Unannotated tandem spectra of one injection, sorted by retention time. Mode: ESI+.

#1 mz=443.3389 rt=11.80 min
strong (>30%): 443.3384
medium (5-30%): 129.9882 259.0362 315.1003 389.1738
weak (<5%): 179.0688 226.9536 337.1034 441.3235

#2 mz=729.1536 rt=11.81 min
strong (>30%): 706.1549 706.4924 706.8253 707.1604
medium (5-30%): 226.9559 686.8079 687.1443 687.4778 687.8120 707.4919

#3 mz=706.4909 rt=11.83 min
strong (>30%): 706.4905
medium (5-30%): 226.9534 365.1395 686.8089 687.1411 687.4778
weak (<5%): 158.9650 362.9276 687.8126 688.1425

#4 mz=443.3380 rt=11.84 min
strong (>30%): 443.3372
medium (5-30%): 337.1106
weak (<5%): 129.9847 158.9660 175.0413 179.0691 259.0354 315.0988 389.1703 441.3245

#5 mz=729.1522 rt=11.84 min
strong (>30%): 706.1565 706.4890 706.8238 707.1581
medium (5-30%): 686.8137 687.1436 707.4931
weak (<5%): 226.9547 705.8165 707.8293

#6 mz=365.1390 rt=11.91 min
strong (>30%): 90.9773 158.9661 365.1391
medium (5-30%): 161.0202 226.9538 243.1019
weak (<5%): 363.2135

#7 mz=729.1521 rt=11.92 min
strong (>30%): 706.1563 706.4902 706.8248 707.1595
medium (5-30%): 707.4941 707.8321
weak (<5%): 158.9662 226.9543 725.8427 726.5945

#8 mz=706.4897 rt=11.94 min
strong (>30%): 706.4897
weak (<5%): 158.9659 226.9541 365.1393 687.1393

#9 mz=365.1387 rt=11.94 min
strong (>30%): 90.9772 158.9654 365.1386
medium (5-30%): 226.9524 243.1019
weak (<5%): 105.0325 162.0522 363.1871

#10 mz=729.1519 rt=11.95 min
strong (>30%): 706.1556 706.4897 706.8240 707.1588
medium (5-30%): 707.4949
weak (<5%): 226.9531 706.0232 707.8279 725.5024 725.8458

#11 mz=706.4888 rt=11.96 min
strong (>30%): 706.4887
weak (<5%): 158.9652 226.9533 365.1393

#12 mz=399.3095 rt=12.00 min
strong (>30%): 399.3109
medium (5-30%): 129.9876
weak (<5%): 158.9628 197.9769 265.9616 397.2937

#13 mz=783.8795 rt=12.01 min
strong (>30%): 783.8781
weak (<5%): 226.9527 243.9426 265.9623 706.1470 706.4813 706.8192 780.5218 782.0378 782.2881

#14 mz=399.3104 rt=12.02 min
strong (>30%): 399.3114
medium (5-30%): 90.9774 129.9890
weak (<5%): 158.9716 397.2898

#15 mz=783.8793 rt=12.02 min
strong (>30%): 783.8784
medium (5-30%): 226.9530
weak (<5%): 243.9415 265.9650 496.3376 706.1485 706.4924 706.8171 707.1608 782.2954

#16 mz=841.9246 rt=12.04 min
strong (>30%): 226.9531 841.9220
medium (5-30%): 158.9652 294.9406 362.9287 430.9153
weak (<5%): 90.9782 498.9023 566.8896 839.5738

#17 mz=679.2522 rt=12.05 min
strong (>30%): 337.1064 365.1379
medium (5-30%): 226.9541 338.1095 366.1410
weak (<5%): 90.9773 158.9677 270.9782 367.1426 677.4547

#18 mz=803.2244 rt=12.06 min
strong (>30%): 783.8779 803.2263
medium (5-30%): 226.9525 783.5432 784.2139 784.5444
weak (<5%): 158.9650 362.9289 706.4828 784.8817

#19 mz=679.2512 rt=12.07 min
strong (>30%): 337.1064 365.1378 366.1411
medium (5-30%): 158.9670 226.9516 338.1082
weak (<5%): 200.9541 216.9246 367.1448 677.4834

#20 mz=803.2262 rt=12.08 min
strong (>30%): 803.2260
medium (5-30%): 226.9531 783.5458 783.8748 784.2131 784.5507
weak (<5%): 158.9660 265.9617 362.9304 784.8811

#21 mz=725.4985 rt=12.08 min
strong (>30%): 706.1528 706.4872 706.8226
medium (5-30%): 707.1556 707.4934 725.4997
weak (<5%): 226.9527 706.3248 706.7224 707.8293

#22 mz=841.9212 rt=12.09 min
strong (>30%): 226.9521 841.9201
medium (5-30%): 158.9658 294.9380 362.9260 430.9150 498.9033
weak (<5%): 706.1547 706.4944 839.5675

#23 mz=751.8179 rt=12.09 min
strong (>30%): 706.1525 706.4866 706.8245 707.1580
medium (5-30%): 725.4991 725.8333 726.1705 749.5074 749.8448 750.1786

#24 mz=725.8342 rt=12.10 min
strong (>30%): 706.1539 706.4882 706.8223
medium (5-30%): 707.1546 707.4947 725.8347
weak (<5%): 226.9514 706.6677 707.8302 724.2471

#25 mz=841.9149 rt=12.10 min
strong (>30%): 226.9523 841.9201
medium (5-30%): 158.9647 362.9288 430.9149 839.5745
weak (<5%): 294.9406 498.9063 566.8848 706.4910

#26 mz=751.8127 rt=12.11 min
strong (>30%): 706.1550 706.4869 706.8225 707.1572 725.8364
medium (5-30%): 725.4973 726.1676 749.5116 749.8385 750.1807

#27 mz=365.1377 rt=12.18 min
strong (>30%): 90.9768 158.9651
medium (5-30%): 226.9536 365.1371
weak (<5%): 184.8898

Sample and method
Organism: Homo sapiens
Acquired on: impact
This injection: material: Urine; method: C18 RP-UHPLC, positive mode, Bruker Maxis Impact
Dataset: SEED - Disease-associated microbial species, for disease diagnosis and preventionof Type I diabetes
